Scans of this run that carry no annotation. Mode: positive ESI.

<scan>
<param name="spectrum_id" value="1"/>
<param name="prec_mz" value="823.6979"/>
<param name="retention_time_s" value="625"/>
<mz_array>523.469 524.472 549.484 550.488 551.500 552.503 577.515 578.518</mz_array>
<intensity_array>12.6 20.6 55.6 100.0 22.7 42.6 12.3 26.8</intensity_array>
</scan>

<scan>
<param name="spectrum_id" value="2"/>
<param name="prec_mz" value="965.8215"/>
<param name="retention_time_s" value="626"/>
<mz_array>59.063 880.737 882.738 883.740 883.764 905.743 921.674 921.727 948.680 965.818</mz_array>
<intensity_array>6.8 83.4 2.5 4.5 5.8 4.4 1.9 10.2 2.6 100.0</intensity_array>
</scan>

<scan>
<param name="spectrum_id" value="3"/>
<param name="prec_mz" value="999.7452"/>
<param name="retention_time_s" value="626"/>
<mz_array>116.968 143.116 195.036 575.504 577.510 601.513 849.770 879.730 939.747 957.737 982.641 982.678 982.701 999.748</mz_array>
<intensity_array>4.5 7.3 100.0 19.7 8.6 24.0 9.1 18.0 23.4 5.6 5.6 28.1 16.9 89.8</intensity_array>
</scan>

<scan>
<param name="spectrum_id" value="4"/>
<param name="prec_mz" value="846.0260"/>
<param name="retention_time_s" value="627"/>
<mz_array>184.073 311.243 548.466 573.463 573.502 660.598 810.653 828.721</mz_array>
<intensity_array>100.0 53.8 71.4 91.3 54.8 58.8 21.7 87.8</intensity_array>
</scan>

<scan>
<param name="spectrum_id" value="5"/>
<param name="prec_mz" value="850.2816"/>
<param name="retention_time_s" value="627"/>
<mz_array>549.483 550.486 551.498 552.501 575.497 576.501 577.509 578.516 604.529</mz_array>
<intensity_array>8.7 16.6 19.0 35.4 44.9 100.0 12.6 17.1 3.6</intensity_array>
</scan>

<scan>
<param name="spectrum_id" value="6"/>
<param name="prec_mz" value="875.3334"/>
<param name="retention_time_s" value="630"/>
<mz_array>263.237 265.252 313.272 573.482 575.497 576.502 577.512 578.518 601.512 602.519 603.528 604.532 857.750 858.753</mz_array>
<intensity_array>3.9 2.6 2.1 5.5 99.7 20.3 83.6 16.8 100.0 19.9 16.6 3.2 11.7 3.8</intensity_array>
</scan>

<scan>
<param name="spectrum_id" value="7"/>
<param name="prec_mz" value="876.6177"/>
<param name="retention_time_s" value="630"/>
<mz_array>263.236 574.487 575.499 576.503 577.507 578.517 579.521 601.513 602.517 603.521 604.531 605.530 858.758 859.756</mz_array>
<intensity_array>3.1 4.3 38.2 93.2 100.0 76.8 61.0 29.6 89.6 81.5 12.3 11.8 3.8 17.7</intensity_array>
</scan>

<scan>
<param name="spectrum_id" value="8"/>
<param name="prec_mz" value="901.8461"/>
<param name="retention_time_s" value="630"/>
<mz_array>263.237 265.252 339.289 340.292 599.498 600.502 601.512 602.516 603.528 604.530 628.532 866.759 884.767 898.901</mz_array>
<intensity_array>7.3 6.5 7.3 4.0 12.1 20.6 83.8 100.0 59.9 67.1 4.7 10.7 58.6 7.4</intensity_array>
</scan>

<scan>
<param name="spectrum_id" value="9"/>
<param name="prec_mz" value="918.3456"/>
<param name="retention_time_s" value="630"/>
<mz_array>612.882 613.887 614.892 918.343</mz_array>
<intensity_array>13.5 100.0 13.3 88.1</intensity_array>
</scan>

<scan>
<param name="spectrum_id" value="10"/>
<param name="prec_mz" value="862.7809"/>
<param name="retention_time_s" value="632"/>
<mz_array>265.251 549.483 561.483 563.496 565.513 575.496 577.512 589.511 591.527 603.528 617.544 845.747 860.000 862.772</mz_array>
<intensity_array>3.4 8.0 7.6 100.0 39.1 58.8 70.5 89.0 30.0 47.4 2.7 8.7 3.5 76.4</intensity_array>
</scan>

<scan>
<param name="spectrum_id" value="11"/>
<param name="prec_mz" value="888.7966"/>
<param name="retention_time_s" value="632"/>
<mz_array>265.252 339.287 575.497 587.497 589.511 591.526 601.512 603.527 615.528 617.544 853.750 871.764 888.786</mz_array>
<intensity_array>3.3 3.0 22.9 2.2 100.0 47.4 47.6 66.9 13.6 15.5 2.4 16.2 76.4</intensity_array>
</scan>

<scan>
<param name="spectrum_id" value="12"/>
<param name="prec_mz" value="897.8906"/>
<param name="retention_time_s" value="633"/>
<mz_array>265.253 339.285 573.473 575.495 589.508 591.520 599.501 600.504 601.510 603.527 615.525 617.550 880.711 880.751</mz_array>
<intensity_array>13.3 8.9 7.8 30.5 100.0 75.2 10.2 24.7 71.4 83.8 21.2 27.2 7.5 12.7</intensity_array>
</scan>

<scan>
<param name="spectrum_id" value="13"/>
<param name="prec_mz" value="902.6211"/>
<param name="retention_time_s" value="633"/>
<mz_array>263.236 599.496 600.499 601.510 602.515 603.521 604.531 605.535 606.544 607.549 628.531 867.756 884.767 885.770</mz_array>
<intensity_array>2.6 6.4 19.6 50.7 100.0 85.8 69.2 45.6 3.6 2.7 2.7 2.9 10.6 23.9</intensity_array>
</scan>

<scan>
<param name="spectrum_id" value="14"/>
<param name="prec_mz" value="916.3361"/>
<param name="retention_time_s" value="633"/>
<mz_array>59.063 601.511 602.514 610.864 611.870 612.876 613.880 615.526 616.530 617.539 618.545 898.776 905.741 916.327</mz_array>
<intensity_array>4.2 9.0 17.8 4.8 46.6 44.2 13.8 10.0 21.8 8.8 19.8 5.1 8.9 100.0</intensity_array>
</scan>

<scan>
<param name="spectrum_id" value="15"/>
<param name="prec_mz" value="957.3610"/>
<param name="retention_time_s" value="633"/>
<mz_array>59.063 263.235 575.503 577.511 599.496 601.506 603.527 627.525 629.539 631.545 891.761 909.779 939.801 957.358</mz_array>
<intensity_array>10.0 7.8 9.0 10.0 58.9 61.8 58.5 82.2 90.0 8.0 8.8 25.6 25.4 100.0</intensity_array>
</scan>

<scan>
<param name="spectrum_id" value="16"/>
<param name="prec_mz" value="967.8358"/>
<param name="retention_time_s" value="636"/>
<mz_array>59.064 551.493 577.505 606.546 882.748 885.762 885.809 907.716 923.740 931.695 950.702 950.813 964.730 967.831</mz_array>
<intensity_array>7.0 1.4 1.4 1.3 42.9 4.6 1.8 4.4 3.3 1.6 2.1 2.4 1.7 100.0</intensity_array>
</scan>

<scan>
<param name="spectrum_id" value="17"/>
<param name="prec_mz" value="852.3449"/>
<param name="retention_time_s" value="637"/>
<mz_array>550.488 551.499 552.503 553.506 577.515 578.518 579.522 580.532</mz_array>
<intensity_array>3.2 25.2 45.2 2.8 51.9 100.0 7.9 2.0</intensity_array>
</scan>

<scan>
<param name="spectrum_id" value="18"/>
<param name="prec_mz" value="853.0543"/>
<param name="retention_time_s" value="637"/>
<mz_array>239.236 550.488 551.499 552.503 553.506 577.514 578.518 579.520 580.532 581.536 607.553 835.757 850.041</mz_array>
<intensity_array>2.2 4.8 24.6 56.9 56.1 40.2 92.7 100.0 3.3 3.4 2.3 3.6 2.8</intensity_array>
</scan>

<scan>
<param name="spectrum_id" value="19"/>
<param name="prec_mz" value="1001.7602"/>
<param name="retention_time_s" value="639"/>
<mz_array>143.118 195.036 575.493 577.514 603.527 677.464 881.744 907.740 919.772 938.524 941.739 959.769 984.657 984.712</mz_array>
<intensity_array>8.2 100.0 6.0 39.1 56.9 8.2 11.2 17.0 13.3 7.7 64.1 23.3 5.9 51.4</intensity_array>
</scan>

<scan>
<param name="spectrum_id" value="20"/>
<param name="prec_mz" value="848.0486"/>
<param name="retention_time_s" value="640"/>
<mz_array>547.465 548.478 549.477 549.499 550.465 550.493 573.476 574.478 575.498 576.504 576.553 577.505 602.520 662.596</mz_array>
<intensity_array>13.9 13.9 40.7 24.4 17.5 47.7 20.2 63.0 46.4 100.0 14.3 14.3 23.7 60.0</intensity_array>
</scan>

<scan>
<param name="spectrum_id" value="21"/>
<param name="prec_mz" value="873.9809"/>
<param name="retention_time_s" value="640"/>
<mz_array>184.072 573.490 574.492 575.496 576.498 577.510 599.499 600.503 601.512 602.516 688.623 838.716 856.751 856.783</mz_array>
<intensity_array>41.7 22.1 39.4 60.1 88.2 11.1 41.8 71.5 48.2 51.7 100.0 24.0 47.7 14.4</intensity_array>
</scan>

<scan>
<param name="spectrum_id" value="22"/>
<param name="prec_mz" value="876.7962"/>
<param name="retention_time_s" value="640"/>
<mz_array>265.252 575.496 577.511 578.524 578.882 579.087 579.275 579.525 603.526 605.137 605.540 859.764 873.976 876.787</mz_array>
<intensity_array>8.0 50.4 100.0 5.0 4.8 9.3 4.8 35.0 91.6 5.3 22.5 16.9 6.3 50.5</intensity_array>
</scan>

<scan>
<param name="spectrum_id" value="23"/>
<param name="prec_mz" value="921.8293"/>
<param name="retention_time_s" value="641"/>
<mz_array>59.064 577.515 578.512 579.531 599.500 603.532 604.544 637.417 639.445 643.547 665.432 861.748 881.748 921.826</mz_array>
<intensity_array>5.4 2.2 3.3 3.7 1.6 4.7 3.7 1.9 1.3 1.0 1.0 1.9 30.1 100.0</intensity_array>
</scan>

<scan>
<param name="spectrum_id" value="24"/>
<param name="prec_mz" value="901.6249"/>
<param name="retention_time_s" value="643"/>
<mz_array>263.229 265.247 339.291 601.512 602.516 603.528 604.533 605.546 629.542 866.756 867.765 884.770 885.782 898.932</mz_array>
<intensity_array>3.1 3.1 2.9 79.5 62.8 100.0 36.4 24.0 3.5 3.3 2.7 11.1 9.2 3.0</intensity_array>
</scan>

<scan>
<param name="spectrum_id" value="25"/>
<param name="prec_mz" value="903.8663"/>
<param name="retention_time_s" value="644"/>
<mz_array>265.252 575.498 576.502 601.512 602.516 603.527 604.530 605.544 606.546 629.544 630.548 868.774 886.784 900.907</mz_array>
<intensity_array>5.3 4.7 8.1 50.3 66.6 78.6 100.0 44.7 55.1 5.6 12.8 5.6 35.8 6.9</intensity_array>
</scan>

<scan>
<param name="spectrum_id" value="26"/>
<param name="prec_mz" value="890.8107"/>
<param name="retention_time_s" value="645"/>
<mz_array>265.252 563.498 575.499 577.514 589.515 591.528 593.543 603.528 605.544 617.544 619.560 873.782 887.940 890.805</mz_array>
<intensity_array>3.9 4.0 10.9 40.2 19.0 100.0 9.7 70.8 14.3 44.8 6.2 7.6 3.2 72.9</intensity_array>
</scan>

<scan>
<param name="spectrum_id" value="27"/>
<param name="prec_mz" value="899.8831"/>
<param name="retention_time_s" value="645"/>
<mz_array>575.504 577.514 589.514 591.529 593.556 599.495 600.496 601.513 602.516 603.530 605.545 617.550 882.747 890.811</mz_array>
<intensity_array>17.5 65.2 43.0 100.0 17.6 22.8 43.3 32.9 81.2 91.0 26.5 76.6 39.9 15.4</intensity_array>
</scan>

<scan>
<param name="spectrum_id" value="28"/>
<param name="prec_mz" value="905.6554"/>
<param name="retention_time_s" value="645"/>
<mz_array>59.063 601.509 601.529 602.516 603.522 604.530 605.536 606.541 607.553 608.556 631.551 632.553 887.781 888.791</mz_array>
<intensity_array>7.2 3.5 2.9 25.4 56.8 83.1 100.0 76.7 32.8 19.9 5.4 3.8 5.1 10.0</intensity_array>
</scan>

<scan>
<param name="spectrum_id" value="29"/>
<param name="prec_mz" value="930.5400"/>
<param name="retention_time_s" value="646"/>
<mz_array>600.498 601.515 602.514 603.524 604.533 605.538 628.534 629.543 630.548 631.556 632.563 633.566 912.799 913.802</mz_array>
<intensity_array>10.3 39.9 62.1 31.2 29.4 12.3 16.3 58.3 100.0 71.2 69.8 24.3 25.3 14.8</intensity_array>
</scan>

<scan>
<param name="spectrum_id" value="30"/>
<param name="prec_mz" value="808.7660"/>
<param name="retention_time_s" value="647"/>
<mz_array>509.488 521.451 523.481 535.501 537.518 549.481 551.495 563.534 577.521 591.565 791.741 808.767</mz_array>
<intensity_array>32.8 2.7 3.4 100.0 78.5 24.0 3.2 36.0 2.8 2.6 20.5 73.3</intensity_array>
</scan>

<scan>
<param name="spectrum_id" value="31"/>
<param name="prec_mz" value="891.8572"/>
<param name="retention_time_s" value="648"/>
<mz_array>576.502 577.515 578.518 589.515 590.518 591.529 592.532 593.545 594.548 603.530 604.533 606.549 617.545 618.549</mz_array>
<intensity_array>19.4 15.2 26.8 15.6 29.8 64.1 100.0 13.5 25.7 36.8 69.2 15.1 20.0 43.3</intensity_array>
</scan>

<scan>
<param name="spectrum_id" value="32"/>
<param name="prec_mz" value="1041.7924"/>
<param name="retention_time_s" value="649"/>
<mz_array>195.036 573.477 577.516 601.523 605.544 857.736 857.768 879.800 883.762 883.819 959.780 959.805 959.840 1023.994</mz_array>
<intensity_array>31.9 2.7 2.7 2.8 2.8 6.2 5.0 2.5 100.0 2.5 7.0 7.0 3.5 21.2</intensity_array>
</scan>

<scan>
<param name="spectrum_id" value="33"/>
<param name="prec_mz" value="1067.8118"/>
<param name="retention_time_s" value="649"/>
<mz_array>116.969 195.036 873.735 883.744 883.788 885.761 885.792 909.769 917.831 985.792 985.836 1067.809</mz_array>
<intensity_array>3.4 91.5 1.9 2.5 3.9 4.0 5.8 12.2 2.1 1.9 4.3 100.0</intensity_array>
</scan>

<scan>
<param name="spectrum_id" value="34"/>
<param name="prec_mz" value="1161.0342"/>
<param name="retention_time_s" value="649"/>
<mz_array>264.268 612.598 630.613 632.633 648.620 878.815 879.810 884.763 1100.777 1143.011 1161.024</mz_array>
<intensity_array>4.1 4.1 12.2 3.3 3.7 3.5 4.4 2.6 11.0 100.0 62.8</intensity_array>
</scan>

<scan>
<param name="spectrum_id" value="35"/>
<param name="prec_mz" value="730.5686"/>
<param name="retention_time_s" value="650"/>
<mz_array>247.242 294.309 339.288 392.289 466.326 589.560 712.567 730.568</mz_array>
<intensity_array>1.9 3.4 82.6 41.8 2.4 2.4 3.0 100.0</intensity_array>
</scan>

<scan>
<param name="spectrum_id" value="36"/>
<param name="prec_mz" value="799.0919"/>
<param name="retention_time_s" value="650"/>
<mz_array>217.017 393.031 411.044 587.054 605.070 799.096</mz_array>
<intensity_array>57.4 5.4 100.0 4.3 31.4 18.4</intensity_array>
</scan>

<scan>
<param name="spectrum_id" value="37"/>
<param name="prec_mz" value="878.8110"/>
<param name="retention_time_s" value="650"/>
<mz_array>239.236 265.252 551.498 575.663 577.512 579.086 579.527 603.604 605.543 607.155 607.555 861.781 875.981 878.804</mz_array>
<intensity_array>3.6 5.5 13.1 3.3 100.0 3.9 86.8 3.8 99.2 3.9 4.5 7.3 6.5 54.2</intensity_array>
</scan>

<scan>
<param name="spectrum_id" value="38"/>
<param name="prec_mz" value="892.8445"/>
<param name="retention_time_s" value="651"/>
<mz_array>576.499 577.510 578.519 579.525 590.517 591.523 592.532 593.539 594.550 595.554 604.536 605.542 618.554 619.557</mz_array>
<intensity_array>15.8 100.0 16.8 59.6 19.1 45.1 57.7 79.6 18.1 22.0 33.3 94.3 21.9 62.9</intensity_array>
</scan>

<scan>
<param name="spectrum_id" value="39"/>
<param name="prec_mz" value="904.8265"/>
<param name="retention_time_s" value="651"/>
<mz_array>265.252 339.288 577.513 603.527 605.543 606.582 606.949 607.156 607.350 607.539 631.559 887.796 901.917 904.819</mz_array>
<intensity_array>6.7 3.3 41.5 76.1 100.0 4.2 4.2 8.2 3.5 7.0 42.3 16.1 6.4 54.2</intensity_array>
</scan>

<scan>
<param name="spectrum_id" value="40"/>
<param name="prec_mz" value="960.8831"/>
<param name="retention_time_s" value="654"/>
<mz_array>100.114 603.535 605.516 605.544 606.543 625.512 627.527 660.585 661.591 662.596 909.776 925.790 943.787 943.842</mz_array>
<intensity_array>18.8 14.3 7.0 10.6 7.8 12.0 16.8 11.7 12.9 11.3 100.0 12.8 25.2 8.7</intensity_array>
</scan>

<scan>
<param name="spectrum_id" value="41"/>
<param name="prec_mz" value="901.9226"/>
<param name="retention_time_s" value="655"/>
<mz_array>253.252 565.519 579.527 593.541 599.501 600.497 601.514 602.513 603.529 604.532 619.564 884.768</mz_array>
<intensity_array>2.6 3.1 22.4 2.2 2.8 3.6 45.6 100.0 27.5 52.7 2.2 16.9</intensity_array>
</scan>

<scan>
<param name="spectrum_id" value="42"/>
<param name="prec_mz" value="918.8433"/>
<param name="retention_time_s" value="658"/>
<mz_array>575.497 577.512 591.528 603.528 605.544 617.544 619.559 621.574 631.559 645.574 901.810 918.835</mz_array>
<intensity_array>2.2 3.9 10.3 46.7 19.7 22.2 84.6 3.6 8.4 7.2 4.0 100.0</intensity_array>
</scan>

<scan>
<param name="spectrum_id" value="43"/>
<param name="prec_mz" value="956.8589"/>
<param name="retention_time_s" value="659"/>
<mz_array>573.482 599.496 601.512 603.528 629.542 631.556 655.556 657.573 659.590 683.588 685.604 871.760 939.825 956.850</mz_array>
<intensity_array>2.0 10.2 12.6 2.2 6.6 2.7 2.1 18.3 29.5 1.9 1.9 5.9 11.0 100.0</intensity_array>
</scan>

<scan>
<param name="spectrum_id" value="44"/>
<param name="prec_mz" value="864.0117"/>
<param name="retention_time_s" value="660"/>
<mz_array>563.535 564.538 577.517 578.518 589.549 590.554 592.575 603.531 604.532 846.793</mz_array>
<intensity_array>51.6 100.0 7.1 13.2 24.1 50.2 3.5 4.1 8.3 19.3</intensity_array>
</scan>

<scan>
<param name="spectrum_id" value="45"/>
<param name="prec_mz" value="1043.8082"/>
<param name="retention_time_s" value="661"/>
<mz_array>116.970 195.035 961.808 1043.809</mz_array>
<intensity_array>4.0 82.8 10.6 100.0</intensity_array>
</scan>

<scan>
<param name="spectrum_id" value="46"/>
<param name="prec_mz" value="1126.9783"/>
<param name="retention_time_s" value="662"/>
<mz_array>547.472 549.480 573.484 575.500 577.516 599.501 601.515 827.702 829.723 853.722 855.738 1109.934 1109.976 1126.984</mz_array>
<intensity_array>2.4 1.9 12.9 12.5 3.7 6.9 7.2 8.7 9.4 16.8 14.3 2.4 2.2 100.0</intensity_array>
</scan>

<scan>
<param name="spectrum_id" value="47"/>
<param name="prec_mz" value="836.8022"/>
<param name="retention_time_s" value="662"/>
<mz_array>535.506 537.519 549.485 551.496 563.534 565.547 577.514 591.567 819.771 836.794</mz_array>
<intensity_array>3.7 69.7 3.0 6.1 100.0 11.4 19.2 3.5 16.3 58.3</intensity_array>
</scan>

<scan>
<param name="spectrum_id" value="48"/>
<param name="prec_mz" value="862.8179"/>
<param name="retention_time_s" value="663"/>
<mz_array>561.519 563.535 565.549 575.496 577.512 589.549 591.565 603.528 845.784 862.810</mz_array>
<intensity_array>7.6 100.0 38.4 6.7 8.5 53.4 8.5 11.8 14.0 70.7</intensity_array>
</scan>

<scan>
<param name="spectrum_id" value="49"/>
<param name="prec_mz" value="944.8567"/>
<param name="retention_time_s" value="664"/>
<mz_array>573.484 575.497 601.512 603.530 617.546 629.546 631.559 643.563 645.575 647.590 671.590 673.606 927.828 944.853</mz_array>
<intensity_array>2.3 2.7 18.9 3.1 4.7 3.2 3.5 1.2 24.4 23.3 2.9 2.6 4.1 100.0</intensity_array>
</scan>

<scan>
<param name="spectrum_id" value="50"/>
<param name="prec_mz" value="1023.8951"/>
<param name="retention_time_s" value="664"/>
<mz_array>195.037 829.741 911.797 937.812 938.810 941.851 963.755 963.817 965.847 979.782 979.835 987.785 1006.764 1023.893</mz_array>
<intensity_array>7.0 4.4 3.1 3.1 84.9 3.4 19.0 5.5 3.1 3.6 5.7 4.3 2.9 100.0</intensity_array>
</scan>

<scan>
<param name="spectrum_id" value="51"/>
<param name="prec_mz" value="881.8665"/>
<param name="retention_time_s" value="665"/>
<mz_array>551.496 552.502 579.530 580.533 594.546 607.560 608.564</mz_array>
<intensity_array>4.8 7.1 55.6 100.0 3.0 28.4 64.5</intensity_array>
</scan>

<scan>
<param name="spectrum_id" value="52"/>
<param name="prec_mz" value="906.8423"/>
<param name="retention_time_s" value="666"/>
<mz_array>265.251 577.513 579.528 603.598 605.542 607.557 633.574 889.806 903.919 906.834</mz_array>
<intensity_array>2.2 23.6 7.9 2.3 100.0 65.6 30.6 2.8 2.6 71.1</intensity_array>
</scan>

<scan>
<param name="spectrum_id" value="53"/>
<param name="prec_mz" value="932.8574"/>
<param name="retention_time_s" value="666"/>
<mz_array>265.250 549.481 575.495 577.512 603.528 605.543 631.558 633.573 635.590 659.590 661.603 915.824 929.849 932.850</mz_array>
<intensity_array>2.5 2.0 3.4 17.0 45.8 60.0 60.0 85.1 4.8 21.9 3.7 7.7 3.0 100.0</intensity_array>
</scan>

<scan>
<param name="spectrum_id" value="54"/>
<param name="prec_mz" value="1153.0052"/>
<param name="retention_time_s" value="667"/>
<mz_array>573.480 575.500 577.511 597.481 599.496 601.516 603.524 853.720 855.736 879.733 881.750 1087.788 1135.985 1152.996</mz_array>
<intensity_array>5.0 5.6 3.4 5.3 9.5 7.5 3.5 25.1 14.8 31.5 7.1 3.6 4.1 100.0</intensity_array>
</scan>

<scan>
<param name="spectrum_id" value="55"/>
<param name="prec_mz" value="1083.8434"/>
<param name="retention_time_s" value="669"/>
<mz_array>116.969 195.036 911.793 925.802 937.815 938.805 963.815 1023.404 1083.840</mz_array>
<intensity_array>4.8 81.4 2.5 2.1 3.0 2.2 2.2 2.0 100.0</intensity_array>
</scan>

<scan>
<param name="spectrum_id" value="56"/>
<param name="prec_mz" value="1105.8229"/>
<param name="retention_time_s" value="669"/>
<mz_array>217.016 911.796 938.807 1028.815 1045.797 1105.820</mz_array>
<intensity_array>4.4 100.0 4.0 2.3 2.8 52.9</intensity_array>
</scan>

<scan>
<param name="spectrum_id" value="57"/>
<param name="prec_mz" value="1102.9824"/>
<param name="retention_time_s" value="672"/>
<mz_array>547.467 549.483 551.497 573.482 575.497 577.513 601.512 803.705 805.710 829.718 857.751 908.769 1085.957 1102.982</mz_array>
<intensity_array>4.7 12.1 5.4 9.1 16.5 11.4 2.3 5.0 2.3 23.0 2.9 3.6 5.9 100.0</intensity_array>
</scan>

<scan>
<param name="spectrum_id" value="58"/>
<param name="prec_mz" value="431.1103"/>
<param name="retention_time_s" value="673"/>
<mz_array>116.968 134.978 177.024 195.035 237.082 431.106</mz_array>
<intensity_array>21.7 3.9 2.5 76.1 100.0 12.0</intensity_array>
</scan>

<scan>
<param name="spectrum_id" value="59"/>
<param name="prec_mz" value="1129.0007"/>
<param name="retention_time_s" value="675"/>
<mz_array>549.484 573.484 575.498 577.514 599.495 601.514 603.527 829.722 831.732 837.723 855.731 857.765 1111.978 1128.995</mz_array>
<intensity_array>1.9 10.4 18.8 12.0 7.0 6.0 4.8 8.8 4.6 2.3 45.0 1.4 6.0 100.0</intensity_array>
</scan>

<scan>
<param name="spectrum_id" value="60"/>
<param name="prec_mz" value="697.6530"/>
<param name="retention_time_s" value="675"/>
<mz_array>59.064 577.506 582.533 599.488 637.327 697.652</mz_array>
<intensity_array>54.3 9.1 1.1 13.7 10.7 100.0</intensity_array>
</scan>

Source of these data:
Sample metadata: method: positive ion mode; run type: pooled QC
Dataset: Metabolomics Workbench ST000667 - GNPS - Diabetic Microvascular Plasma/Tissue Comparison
